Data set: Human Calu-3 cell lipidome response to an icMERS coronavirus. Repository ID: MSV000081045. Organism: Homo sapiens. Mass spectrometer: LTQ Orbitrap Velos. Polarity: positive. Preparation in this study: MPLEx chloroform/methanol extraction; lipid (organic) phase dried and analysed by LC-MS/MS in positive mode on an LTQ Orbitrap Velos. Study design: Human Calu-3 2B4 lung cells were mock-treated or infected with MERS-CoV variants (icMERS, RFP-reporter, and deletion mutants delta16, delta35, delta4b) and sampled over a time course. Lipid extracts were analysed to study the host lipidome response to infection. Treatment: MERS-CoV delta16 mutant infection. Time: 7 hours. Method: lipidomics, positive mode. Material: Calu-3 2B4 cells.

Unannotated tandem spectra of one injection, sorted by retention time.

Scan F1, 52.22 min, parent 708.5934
184.0089/100
185.0013/36
185.9996/21
186.9977/3
690.7849/4

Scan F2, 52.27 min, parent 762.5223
184.0732/100
185.0768/21
186.0778/12
577.5184/3
703.4674/3

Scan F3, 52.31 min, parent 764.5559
183.9635/100
227.1389/3
283.2014/4
480.3643/2
524.3494/10
579.5587/6
623.5490/36
706.6594/2

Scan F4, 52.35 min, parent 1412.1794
705.6985/79
706.6687/100
707.6494/32
719.6403/3
720.6818/5
888.1368/3
888.7919/34
889.7457/63
890.7103/24

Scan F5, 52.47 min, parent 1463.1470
705.6525/57
719.7547/5
758.6249/100
772.6676/10
888.6597/3
941.6459/87
942.5006/2

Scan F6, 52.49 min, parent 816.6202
183.9974/16
629.6759/13
630.7291/19
631.7034/100
633.6714/7
718.5588/18
757.5221/46
758.7190/32
798.8019/6
799.8309/7

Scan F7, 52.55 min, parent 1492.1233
732.7021/57
733.6871/94
734.6697/46
747.6937/14
758.7153/60
759.7089/100
760.6743/64
773.7199/13
774.7070/9
1433.1564/11

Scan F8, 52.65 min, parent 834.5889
183.9758/100
184.9591/25
186.0116/8
627.7147/2
649.5941/11
747.5921/4

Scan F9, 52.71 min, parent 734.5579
184.0234/100
185.0069/29
186.0069/11

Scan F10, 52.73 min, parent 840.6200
579.2225/2
629.5618/5
641.6152/4
653.6152/11
654.7209/18
655.6124/100
781.7249/3
782.6165/52
822.6517/3

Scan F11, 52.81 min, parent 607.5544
247.2009/20
248.2076/21
265.2101/100
266.2138/96
267.2245/51
268.2213/38
321.2580/23
322.2773/28
532.5868/26
533.6508/10

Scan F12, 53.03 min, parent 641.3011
249.2510/6
267.2442/86
340.0276/36
622.8515/8
624.2468/100

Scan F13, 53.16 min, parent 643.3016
249.2668/2
268.2586/11
269.1983/15
340.0867/10
341.0654/5
342.0523/12
624.7142/3
626.1534/100
626.9196/2

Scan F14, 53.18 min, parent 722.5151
124.9999/2
146.9820/4
184.0735/100
185.0771/20
186.0780/5
266.2844/3
359.2585/12
364.2616/5

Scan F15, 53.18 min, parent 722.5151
184.0414/40
185.0613/8
266.3097/2
359.3187/34
361.3300/2
362.3159/8
364.3263/100
597.6119/11
598.5825/10
704.6321/15

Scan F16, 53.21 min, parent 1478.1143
720.5726/90
734.6178/14
758.6056/100
772.6339/15
903.5847/5
941.6227/7
1419.0319/5

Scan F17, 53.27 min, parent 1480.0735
720.6380/60
721.6332/85
722.6430/44
735.6827/12
758.6765/56
759.6517/100
760.7289/69
773.7725/12
774.7796/11
1421.1893/12

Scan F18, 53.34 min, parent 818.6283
183.9968/79
605.6809/24
606.7012/26
607.6630/78
633.5916/100
649.7134/26
720.6600/29
759.6133/63
760.6931/28
800.7634/15

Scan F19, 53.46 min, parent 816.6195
104.8496/2
146.9819/4
184.0734/100
472.7021/3
605.5505/25
631.5615/9
633.5114/5
718.4868/10
751.6872/2
757.5049/6

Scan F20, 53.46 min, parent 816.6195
184.0384/11
605.6435/100
617.6935/8
629.7262/12
630.6716/15
631.6799/91
718.6276/20
757.6470/34
758.7020/54
799.7531/7

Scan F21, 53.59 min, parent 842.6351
183.9966/31
631.7819/3
655.6725/13
656.7230/16
657.7279/100
659.6355/3
782.6417/5
783.6868/15
784.7300/31
824.8333/7

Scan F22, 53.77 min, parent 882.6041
104.1063/7
125.0000/11
184.0735/100
308.0071/16
478.3251/8
502.3299/23
504.3407/12
511.2166/7
763.4592/8
795.4895/14

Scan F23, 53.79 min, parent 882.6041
308.0924/14
502.4742/41
504.4362/20
600.5389/18
626.3762/25
683.6519/10
795.7176/24
822.6572/100
823.6976/52
864.6863/18

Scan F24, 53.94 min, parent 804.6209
184.0087/3
605.6683/100
619.6690/2
621.5987/4
649.5966/6
744.8000/4
745.6234/27
746.6611/70
747.3672/2

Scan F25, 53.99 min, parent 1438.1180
690.6476/6
691.8021/10
692.6426/100
706.6608/11
746.6425/76
747.6400/8
760.6481/16
875.7008/4
929.6843/10
1379.1930/5

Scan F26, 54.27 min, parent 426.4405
170.1974/18
198.1814/7
282.3203/9
296.2764/14
366.2610/9
367.2935/7
384.3881/7
391.2909/6
408.4989/100
409.4980/59

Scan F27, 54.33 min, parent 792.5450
183.9775/22
605.6173/3
606.6288/6
607.6028/22
651.5623/100

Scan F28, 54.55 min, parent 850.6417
566.3807/4
637.6039/4
651.5869/100
665.6542/7
749.5789/11
752.6154/4
763.6338/4
768.6171/24
791.8032/4
792.6423/11

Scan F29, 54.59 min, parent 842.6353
95.0854/4
146.9817/7
184.0733/100
300.8388/4
306.0102/4
308.0047/21
310.0047/6
464.3501/5
657.5730/15
659.5026/11

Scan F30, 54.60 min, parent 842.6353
464.4969/8
643.6003/5
655.7006/11
656.7283/14
657.6835/100
701.6956/7
782.6607/6
783.6465/30
784.7019/17
824.8566/4

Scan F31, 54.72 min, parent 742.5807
184.0141/28
601.6038/100
682.5844/18
683.5657/11

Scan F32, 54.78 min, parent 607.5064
135.0482/4
261.1966/5
265.2269/8
266.1932/6
267.3308/6
277.2252/4
279.2451/100
309.2585/4
551.3477/28
589.6388/13

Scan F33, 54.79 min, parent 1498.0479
731.6034/19
732.6154/69
746.7557/11
749.6462/12
766.5859/100
767.6420/35
780.6450/19
792.6851/11
949.6659/32
950.8054/41

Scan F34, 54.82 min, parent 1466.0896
718.5602/80
719.6501/100
720.6646/77
732.6987/47
734.6412/53
746.6435/55
747.6588/91
748.6122/51
917.6982/26
918.7271/26

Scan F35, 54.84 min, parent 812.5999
183.9630/100
184.9571/19
185.9864/5
207.9122/15
605.6243/10
627.5812/71
689.4870/9
714.5963/6
725.5765/13
753.6188/7

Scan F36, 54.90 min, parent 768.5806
184.0391/100
185.0285/15
186.0567/4
526.5183/2
527.4154/5
585.6241/2
627.6289/4
708.6468/6
709.6025/13

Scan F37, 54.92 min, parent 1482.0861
716.6630/60
717.6884/63
735.7990/31
736.7735/28
746.5532/18
747.5970/16
748.7212/26
749.8126/14
766.7224/83
767.7255/100

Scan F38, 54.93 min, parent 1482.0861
716.6237/88
734.7546/48
735.7114/93
736.7838/54
746.7644/63
747.6710/84
748.6678/67
766.7167/100
792.7310/21
1423.1143/22

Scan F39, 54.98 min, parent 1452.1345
716.7438/3
718.6693/100
719.6498/6
732.7358/10
734.6559/63
735.6751/7
748.6732/13
901.7479/3
917.7261/10
1393.2051/4

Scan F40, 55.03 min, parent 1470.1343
734.6814/60
735.6432/100
736.6124/52
748.6453/9
749.6566/15
750.6416/9
917.7611/3
918.6995/6
919.6947/5
1411.1010/6

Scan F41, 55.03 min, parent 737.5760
124.9999/4
184.0735/100
185.0771/35
186.0779/26
187.0812/3

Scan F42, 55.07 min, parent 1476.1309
716.7380/6
734.6492/86
735.3193/2
742.6584/100
748.6875/15
756.6920/14
760.6959/6
917.7009/8
925.7155/5
1417.1406/6

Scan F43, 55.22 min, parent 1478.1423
717.9515/6
718.6990/100
732.7881/12
734.6470/14
744.7228/24
760.6865/75
774.7212/16
901.7197/4
943.7600/12
1419.1929/7

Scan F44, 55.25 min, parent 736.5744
124.9999/3
184.0734/100
185.0771/25
186.0779/11

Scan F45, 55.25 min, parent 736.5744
183.9959/100
184.9964/29
185.9872/12
378.2831/3

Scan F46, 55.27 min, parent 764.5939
124.9999/4
184.0735/100
185.0772/43
186.0779/42
187.0814/10

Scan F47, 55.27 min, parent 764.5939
184.0143/100
185.0032/48
186.0060/54
186.9918/12
188.1269/2
705.5483/14

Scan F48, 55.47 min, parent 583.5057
201.1115/6
203.1546/9
269.2115/20
277.3140/6
279.2317/100
285.1779/12
491.5204/13
509.5647/9
547.6227/7
565.5504/30

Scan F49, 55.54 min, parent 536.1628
147.0658/15
149.0450/46
221.0847/13
223.0641/11
281.0515/100
299.0619/65
326.9662/13
341.0182/16
344.9768/15
415.0374/51

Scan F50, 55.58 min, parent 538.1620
147.0657/31
149.0451/97
281.0517/99
282.0521/43
283.0488/100
299.0619/59
300.0626/33
301.0594/70
328.9638/28
346.9746/37

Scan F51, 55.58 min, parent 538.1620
281.1040/14
282.0872/9
283.0830/15
298.9923/4
301.0952/3
504.2554/16
505.2078/47
520.2833/44
521.1781/100
521.8230/3

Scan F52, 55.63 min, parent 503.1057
147.0658/34
149.0450/100
221.0847/28
281.0515/100
299.0619/64
326.9662/32
341.0181/25
344.9767/38
359.0292/15
415.0373/53

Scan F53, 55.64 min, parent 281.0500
121.0332/4
123.1470/5
136.0638/6
179.2308/5
184.1724/6
246.2621/27
263.3186/100
264.2537/59
265.0644/9
267.0549/20

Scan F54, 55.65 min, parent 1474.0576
364.1886/54
365.3193/43
390.3780/34
707.5753/34
724.6746/79
725.6428/70
750.6708/71
751.6394/100
783.7205/31
973.9446/30

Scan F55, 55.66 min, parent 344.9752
153.1229/22
180.1714/32
211.1086/38
233.2579/25
263.3232/40
285.3300/44
292.1040/20
303.2878/30
327.2401/100
329.0040/74

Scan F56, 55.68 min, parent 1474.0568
364.3086/6
387.7353/8
583.6876/5
609.6587/6
706.8982/6
724.7471/47
750.6913/100
768.9721/5
973.0184/16
1474.0532/7

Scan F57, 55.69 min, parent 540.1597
149.0451/55
151.0418/38
281.0518/27
282.0526/26
283.0490/100
284.0493/32
285.0467/41
301.0595/62
417.0351/27
419.0332/75

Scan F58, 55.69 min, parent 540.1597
281.0519/3
282.0883/3
283.0447/11
284.0717/5
285.0602/5
301.0631/3
506.3873/4
507.1606/40
523.1278/100
523.7533/2

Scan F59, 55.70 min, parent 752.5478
364.2782/78
365.2759/100
366.2742/53
387.2897/24
388.3023/52
389.3116/38
390.2743/28
391.2903/46
392.2932/25
734.5847/54

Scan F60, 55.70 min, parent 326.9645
132.9954/4
140.8592/10
164.0865/13
175.0572/20
205.0985/7
239.2515/14
251.0699/100
267.1134/36
285.0972/10
309.1395/13

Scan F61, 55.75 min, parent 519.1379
147.0658/19
149.0450/64
221.0843/14
225.0438/7
281.0514/100
299.0619/63
326.9665/17
341.0170/11
344.9769/27
415.0369/7

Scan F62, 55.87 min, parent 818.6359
183.9980/100
504.4275/11
505.5428/4
552.4686/6
633.7064/25
677.0429/7
677.7723/18
758.6870/4
759.6661/28
760.6744/52

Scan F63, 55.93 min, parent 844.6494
183.9976/4
659.5868/16
661.5637/4
784.6376/18
785.6352/71
786.6856/100
826.7161/8

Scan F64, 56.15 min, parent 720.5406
184.0156/10
577.6832/10
578.7106/19
579.6367/100

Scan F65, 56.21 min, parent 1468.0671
577.5756/45
707.6613/32
718.7404/23
720.5781/18
732.8007/14
733.8700/27
734.7231/70
750.6957/100
760.7949/19
761.6207/36

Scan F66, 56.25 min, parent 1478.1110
692.7617/31
693.6874/22
718.6221/100
719.6768/62
732.6658/21
760.7920/62
761.7759/59
775.6859/18
786.9015/19
787.7303/25

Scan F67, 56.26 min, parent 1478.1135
692.6649/32
718.5766/100
732.7007/12
744.5946/9
760.6455/57
774.7432/20
786.7682/20
901.6793/8
943.7064/14
1419.0555/12

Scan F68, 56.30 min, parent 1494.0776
732.6266/25
733.6748/40
734.6331/95
748.6736/17
760.6483/100
761.6373/30
762.6396/15
774.6852/17
776.6588/9
1435.1792/8

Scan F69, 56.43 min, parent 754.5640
571.5532/3
611.6620/8
612.6716/13
613.6351/100
695.5615/90
696.2278/2

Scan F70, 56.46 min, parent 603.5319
134.9982/5
149.0415/4
151.0352/3
163.0560/3
165.0822/3
247.1890/15
265.2006/70
321.2590/19
529.5212/14
603.5408/100

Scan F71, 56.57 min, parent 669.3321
277.2542/13
295.2859/94
340.0199/36
650.3717/5
652.2541/100

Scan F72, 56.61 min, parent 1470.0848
363.2661/5
364.2499/10
603.5100/100
604.2447/6
726.4785/52
734.6884/4
735.6331/7
744.6067/86
752.7527/4
966.7799/26

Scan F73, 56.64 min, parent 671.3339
278.3191/3
295.3174/60
297.3034/23
340.1434/12
341.1057/7
342.0518/18
652.2148/2
653.0260/11
654.2490/100

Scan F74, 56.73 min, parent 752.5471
360.3162/28
364.3357/39
365.3088/51
366.2993/27
390.3222/20
392.3589/71
393.3511/100
394.3329/56
611.6133/67
734.6493/53

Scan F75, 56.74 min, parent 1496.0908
604.5901/58
628.5829/83
727.6316/42
735.7214/68
744.7613/42
748.7443/100
760.7688/49
761.7043/55
768.7548/44
769.6472/65

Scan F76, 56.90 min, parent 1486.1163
577.6017/26
627.6487/40
717.0167/5
718.0464/2
718.6736/74
732.6959/6
768.7274/100
782.7516/8
951.8129/3
1427.3529/4

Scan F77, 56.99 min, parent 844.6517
109.1019/4
146.9819/5
184.0734/100
279.2687/3
310.0041/19
462.3304/4
659.5965/29
661.5458/3
703.5932/4
785.5410/5

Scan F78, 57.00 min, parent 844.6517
184.0748/7
310.0658/4
462.4436/10
464.4949/4
659.7263/100
703.6690/17
784.6216/4
785.6775/32
786.7308/45
826.7582/9

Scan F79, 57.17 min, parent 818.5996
184.0450/100
508.4589/3
550.4456/15
633.7397/15
676.6432/4
677.6810/12
758.7625/5
759.6593/49
774.6239/5
775.6579/8

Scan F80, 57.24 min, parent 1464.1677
718.7027/8
719.8360/16
720.6791/100
734.6982/12
744.6532/73
745.6487/13
746.6703/8
758.6813/14
927.6852/9
1405.1470/6

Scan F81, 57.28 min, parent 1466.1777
720.7462/72
721.7206/100
722.7150/51
735.7396/12
744.7262/40
745.7504/72
746.7043/51
759.7177/14
760.7067/9
1407.2279/10

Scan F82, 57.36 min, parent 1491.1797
744.7379/53
745.7601/80
746.7345/100
747.6840/69
758.7399/9
759.7288/13
760.7015/12
761.7009/8
928.7626/7
1432.1987/8

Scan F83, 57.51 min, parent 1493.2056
745.8986/10
746.7045/100
747.6392/95
748.6260/9
749.6226/4
760.6759/15
761.6436/16
929.7406/7
930.7073/10
1434.1567/6

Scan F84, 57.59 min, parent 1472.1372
721.7852/42
722.7426/99
723.7223/44
724.7675/100
726.4083/60
740.4804/81
749.7080/55
750.8457/55
796.6686/52
1413.1414/64

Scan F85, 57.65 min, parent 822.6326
184.0053/100
184.9663/10
185.9749/3
639.5992/8
763.5702/42

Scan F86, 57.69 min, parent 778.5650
385.3214/19
386.3274/34
387.3412/22
389.3688/34
390.3375/86
392.3568/73
393.3652/100
394.3546/46
759.6855/10
760.6821/43

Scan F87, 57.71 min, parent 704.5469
339.3301/17
340.3636/29
341.3256/17
364.3347/72
365.3169/100
366.3140/57
391.3333/8
392.3474/5
685.7051/9
686.6568/33

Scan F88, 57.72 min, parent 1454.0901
339.2832/4
364.2618/26
389.3127/16
561.5746/5
611.5908/9
702.5680/28
734.6027/4
752.5854/100
924.7800/13
974.8308/13

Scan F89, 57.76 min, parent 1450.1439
745.5121/4
746.6987/56
747.6902/100
748.6583/69

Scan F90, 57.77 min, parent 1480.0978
720.6877/54
732.7648/16
733.7439/21
734.7485/59
746.6935/100
747.8261/30
748.7280/41
760.6854/49
778.7864/14
1480.1086/17

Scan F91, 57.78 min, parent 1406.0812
95.0849/5
121.1013/4
135.1176/5
279.2678/8
280.2753/7
339.2901/100
340.2936/57
341.2956/16
364.2623/17
365.2635/8

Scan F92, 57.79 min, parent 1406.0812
339.2968/14
364.2495/40
365.2817/22
562.5800/12
702.6261/64
703.6055/100
704.6130/52
924.9083/12
925.9172/27
926.8538/29

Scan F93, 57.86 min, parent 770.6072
184.0330/46
504.4561/4
629.6489/100
630.3883/3
709.7628/4
710.6389/40
711.5786/15

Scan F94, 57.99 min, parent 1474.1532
392.7698/10
629.6371/37
630.7395/81
631.6372/15
746.7103/42
770.8494/41
771.6578/46
772.5751/100
994.9741/23
1413.0651/11

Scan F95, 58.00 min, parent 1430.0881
339.2876/17
364.2698/17
390.2726/34
462.3187/4
561.5872/8
587.5704/13
702.5610/58
710.5912/4
728.5613/100
950.7759/42

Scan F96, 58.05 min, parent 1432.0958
390.3008/57
563.6241/39
702.6653/41
703.6573/63
704.6364/56
728.5880/88
729.6481/100
730.6299/56
951.9640/38
952.8951/46

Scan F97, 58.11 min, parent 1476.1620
703.7445/30
730.7136/16
732.7073/91
744.7780/92
746.6118/100
748.7335/36
758.7281/29
772.7487/95
773.8106/80
774.5906/25

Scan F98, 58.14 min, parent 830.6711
184.0016/44
631.6312/100
645.6649/77
689.7180/32
771.6312/89
772.7040/24
786.9465/5
787.6542/27
795.0180/7
812.8551/21

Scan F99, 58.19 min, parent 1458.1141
390.2941/44
391.3076/26
588.6180/13
728.5876/63
729.6302/100
730.6292/55
753.6434/14
754.6182/15
977.9229/22
978.9000/27

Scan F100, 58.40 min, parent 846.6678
183.9638/37
552.4255/4
659.7158/4
660.7838/7
661.6776/39
705.5834/20
786.6306/17
787.5974/87
788.6553/100
828.8179/6

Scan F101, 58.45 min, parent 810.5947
146.9821/100
184.0736/64
467.2542/5
605.5522/46
606.5550/13
627.5334/73
628.5369/19
751.5261/23
752.5304/7
810.6001/9

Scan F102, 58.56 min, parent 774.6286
120.9662/2
164.0085/6
184.0734/100
185.0770/17
186.0778/6
463.2228/3
633.5220/7
731.4997/16

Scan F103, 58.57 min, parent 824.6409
183.9645/100
184.9566/25
185.9413/9
454.5134/4
765.5527/3

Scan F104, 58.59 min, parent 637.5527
213.1233/3
289.2630/5
305.3116/6
307.3146/100
309.3648/3
311.2611/7
333.3973/4
581.3246/16
601.6525/3
619.6332/22

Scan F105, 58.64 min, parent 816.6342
183.9947/100
185.0120/29
186.0084/10
369.2664/2
505.3993/2
693.4800/4
757.6251/16
773.5681/11

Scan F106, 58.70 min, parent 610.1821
149.0451/16
221.0848/35
266.9995/12
281.0518/22
285.0102/23
299.0621/14
355.0704/100
356.0709/15
400.9851/16
415.0376/11

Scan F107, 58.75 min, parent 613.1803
149.0450/30
221.0847/38
222.0851/25
223.0811/20
287.0070/19
355.0701/46
356.0708/88
357.0679/100
358.0682/92
403.9825/20

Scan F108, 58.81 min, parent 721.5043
184.0034/100
185.0234/14
186.1072/4
364.3392/5
575.6836/4
579.6567/3
580.6843/7
581.7072/12
597.6447/5
663.6799/15

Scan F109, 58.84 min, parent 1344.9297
355.2766/32
611.4198/100
777.8762/25
810.9209/41
817.9450/35
997.8549/64
1229.1765/43
1247.2072/49
1327.2733/69
1344.9185/65

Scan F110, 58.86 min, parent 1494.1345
605.5743/67
606.5812/100
607.6232/56
746.5148/40
747.5850/79
748.6625/34
1353.1866/3

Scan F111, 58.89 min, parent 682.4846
266.1942/9
283.2400/12
297.3059/18
441.3164/8
537.4814/8
562.7869/14
584.9165/9
622.6265/13
664.7380/60
665.6213/100

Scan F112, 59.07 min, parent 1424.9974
605.6578/42
606.6262/55
678.7827/50
762.5985/100
768.8497/39
810.5223/51
812.8162/34
1111.1685/42
1394.8555/33
1398.0077/50

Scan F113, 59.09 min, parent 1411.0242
782.7638/64
811.0740/100
931.7476/38
978.8086/96
1011.2255/47
1154.3149/57
1265.8182/46
1350.7029/74
1393.2134/51
1394.5657/63

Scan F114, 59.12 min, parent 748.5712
183.9984/19
184.9788/4
605.6793/9
606.7425/16
607.6318/100

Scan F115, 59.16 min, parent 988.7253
352.1503/15
628.5006/15
646.6855/41
663.5535/16
719.5609/19
810.6966/39
826.8118/34
930.7623/41
970.8240/100
971.8143/20

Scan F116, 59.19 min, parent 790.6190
184.0192/100
185.0144/20
186.0365/4
406.4497/3

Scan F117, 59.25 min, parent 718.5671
184.0183/56
339.3224/17
340.3375/25
378.3224/70
379.3188/100
380.3068/47
392.3043/16
393.3360/21
577.6094/42
700.6726/28

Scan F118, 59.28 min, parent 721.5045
184.0390/100
185.0019/12
580.6381/16
597.6628/3
703.7610/5
